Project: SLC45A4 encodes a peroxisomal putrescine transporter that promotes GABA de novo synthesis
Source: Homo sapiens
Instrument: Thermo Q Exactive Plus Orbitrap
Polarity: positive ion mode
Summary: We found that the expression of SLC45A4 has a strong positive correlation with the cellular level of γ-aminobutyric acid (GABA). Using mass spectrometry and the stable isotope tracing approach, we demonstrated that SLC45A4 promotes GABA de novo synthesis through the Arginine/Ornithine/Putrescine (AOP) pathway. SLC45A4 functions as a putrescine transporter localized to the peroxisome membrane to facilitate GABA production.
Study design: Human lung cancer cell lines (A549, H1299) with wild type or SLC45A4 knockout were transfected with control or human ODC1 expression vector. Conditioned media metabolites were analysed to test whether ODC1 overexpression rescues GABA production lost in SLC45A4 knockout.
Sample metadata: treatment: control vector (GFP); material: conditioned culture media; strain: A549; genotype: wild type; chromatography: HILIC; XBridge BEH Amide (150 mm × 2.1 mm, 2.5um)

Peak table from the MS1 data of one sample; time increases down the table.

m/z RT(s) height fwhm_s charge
197.128 802 3.8e4 12 -
142.939 802 1.1e5 30 -
372.259 804 3.8e4 7 -
198.062 804 3.8e4 4 -
225.196 804 3.7e4 6 -
256.154 804 5.0e4 160 -
154.123 806 4.6e4 26 -
131.082 806 4.5e4 48 -
302.269 806 4.2e4 31 -
176.103 806 4.1e4 10 -
204.123 806 4.0e4 2 -
145.061 806 3.8e4 16 -
178.072 806 3.7e4 10 -
202.107 806 3.7e4 2 -
119.086 806 6.9e4 380 -
95.086 806 3.8e4 21 -
211.096 807 4.1e4 9 -
393.298 807 4.7e4 24 -
76.076 807 3.8e4 6 -
222.149 808 3.8e4 9 -
325.212 808 3.7e4 3 -
564.359 809 4.2e4 13 -
503.330 809 4.1e4 5 -
182.139 809 4.1e4 8 -
151.087 809 3.8e4 5 -
135.102 809 3.8e4 11 -
278.211 810 5.1e4 131 -
370.244 810 4.8e4 19 -
300.892 810 4.1e4 23 -
186.149 810 4.0e4 4 -
243.064 810 3.8e4 16 -
262.907 810 6.0e4 62 -
94.066 810 3.7e4 2 -
183.113 810 4.0e4 24 -
134.118 810 3.8e4 4 -
226.034 811 7.9e4 147 -
131.082 811 4.0e4 15 -
224.186 811 3.9e4 14 -
204.123 811 3.7e4 14 -
111.081 811 4.2e4 20 -
205.033 811 3.9e4 4 -
203.091 811 3.8e4 4 -
264.253 812 5.2e4 275 -
158.081 812 3.8e4 10 -
195.114 812 9.2e4 167 -
106.050 812 4.6e4 32 -
259.115 812 4.4e4 159 -
228.123 813 4.6e4 35 -
274.274 813 4.0e4 13 -
337.899 814 4.1e4 8 -
503.330 814 3.8e4 2 -
182.139 815 4.5e4 2 -
197.128 815 4.0e4 6 -
227.212 815 3.9e4 38 -
182.081 816 3.8e4 3 -
392.287 816 4.1e4 43 -
272.258 817 4.3e4 7 -
142.086 818 4.5e4 110 -
130.123 818 4.1e4 4 -
95.086 819 4.1e4 41 -
207.086 819 4.0e4 10 -
181.134 819 4.0e4 11 -
326.196 819 3.8e4 15 -
266.160 820 4.5e4 86 -
503.330 820 4.3e4 10 -
231.084 820 3.9e4 9 -
151.087 820 3.7e4 7 -
194.154 821 6.2e4 371 -
224.121 821 3.8e4 4 -
247.227 821 5.7e4 162 -
158.922 821 4.4e4 72 -
414.270 821 3.9e4 11 -
123.117 821 3.7e4 6 -
213.160 821 4.8e4 315 -
245.099 821 3.9e4 5 -
268.176 822 4.7e4 87 -
84.045 822 4.4e4 36 -
243.064 822 3.9e4 10 -
184.889 822 4.5e4 19 -
131.056 822 4.1e4 34 -
123.100 823 6.2e4 205 -
244.227 823 4.3e4 71 -
301.056 823 3.9e4 3 -
262.165 823 3.9e4 18 -
302.196 823 3.9e4 7 -
243.084 823 3.8e4 4 -
154.086 823 3.7e4 11 -
328.145 824 4.0e4 11 -
209.078 824 3.8e4 5 -
132.115 824 4.0e4 16 -
111.081 824 3.8e4 3 -
158.081 824 3.7e4 8 -
185.117 824 4.1e4 25 -
337.899 824 4.0e4 7 -
200.023 824 3.9e4 3 -
184.118 825 4.1e4 15 -
211.096 825 4.0e4 9 -
157.050 826 4.6e4 49 -
302.269 826 4.4e4 19 -
155.107 826 4.3e4 14 -
169.086 826 4.0e4 10 -
178.072 826 3.7e4 3 -
174.149 826 4.5e4 147 -
227.175 826 4.4e4 90 -
222.170 826 4.3e4 12 -
272.258 826 4.1e4 13 -
370.244 826 4.1e4 7 -
182.139 826 4.0e4 13 -
280.175 826 4.0e4 8 -
207.123 826 3.7e4 15 -
151.087 826 4.1e4 3 -
109.102 826 3.9e4 8 -
160.062 827 4.8e4 81 -
197.128 827 3.9e4 23 -
126.066 827 5.4e4 190 -
113.054 827 4.0e4 32 -
123.117 828 3.8e4 4 -
228.123 829 4.2e4 8 -
276.196 829 4.2e4 9 -
84.045 829 3.8e4 4 -
256.263 830 4.3e4 67 -
252.189 830 4.1e4 85 -
207.086 831 3.9e4 6 -
151.087 831 3.7e4 5 -
111.081 831 3.9e4 28 -
200.968 833 4.3e4 10 -
183.077 833 4.3e4 35 -
115.095 833 4.2e4 44 -
302.196 834 4.2e4 16 -
204.123 834 3.8e4 23 -
185.081 834 3.8e4 3 -
183.113 834 4.0e4 13 -
206.102 834 3.8e4 6 -
208.935 835 6.0e4 147 -
240.131 835 5.1e4 152 -
226.165 835 3.8e4 6 -
175.001 835 3.8e4 4 -
198.185 835 4.3e4 102 -
128.107 835 4.1e4 37 -
202.107 835 4.2e4 8 -
135.102 835 4.1e4 5 -
131.056 835 4.0e4 8 -
267.120 836 5.7e4 148 -
214.984 836 5.4e4 130 -
344.207 836 4.9e4 58 -
230.139 836 4.5e4 140 -
564.359 836 4.4e4 18 -
180.087 836 3.8e4 8 -
243.064 836 3.7e4 16 -
274.274 836 4.3e4 27 -
205.033 836 4.2e4 10 -
366.139 836 4.0e4 3 -
207.018 836 3.8e4 5 -
158.097 836 3.7e4 15 -
198.113 837 4.8e4 143 -
154.123 837 4.1e4 35 -
203.934 837 3.7e4 10 -
151.087 837 4.3e4 3 -
157.170 838 3.7e4 7 -
131.082 839 4.0e4 38 -
207.018 839 3.8e4 4 -
131.056 840 4.1e4 10 -
184.118 840 4.1e4 16 -
105.043 841 4.1e4 47 -
184.097 841 3.9e4 5 -
222.170 841 3.8e4 6 -
115.095 841 4.2e4 34 -
220.044 842 3.8e4 11 -
205.107 842 3.8e4 22 -
153.103 843 4.3e4 66 -
205.033 844 3.9e4 10 -
272.258 844 3.8e4 8 -
117.066 844 3.8e4 28 -
193.002 844 7.9e4 362 -
207.086 844 4.0e4 5 -
200.023 844 3.9e4 5 -
155.107 844 3.9e4 9 -
178.072 844 3.7e4 5 -
178.134 845 3.9e4 10 -
178.986 846 4.5e4 60 -
206.067 848 4.3e4 167 -
392.288 848 4.1e4 7 -
203.934 848 4.0e4 8 -
134.118 848 3.8e4 4 -
200.023 849 3.8e4 6 -
564.359 849 3.9e4 3 -
302.196 850 4.5e4 22 -
650.396 850 4.1e4 8 -
344.207 850 3.9e4 19 -
222.170 850 3.9e4 27 -
274.274 850 4.5e4 74 -
503.330 850 3.9e4 18 -
166.098 850 3.9e4 65 -
262.907 851 4.4e4 16 -
182.139 854 4.8e4 55 -
335.181 858 4.1e4 23 -
158.097 858 3.8e4 12 -
157.170 858 3.8e4 9 -
95.086 859 3.7e4 5 -
166.052 860 3.8e4 13 -
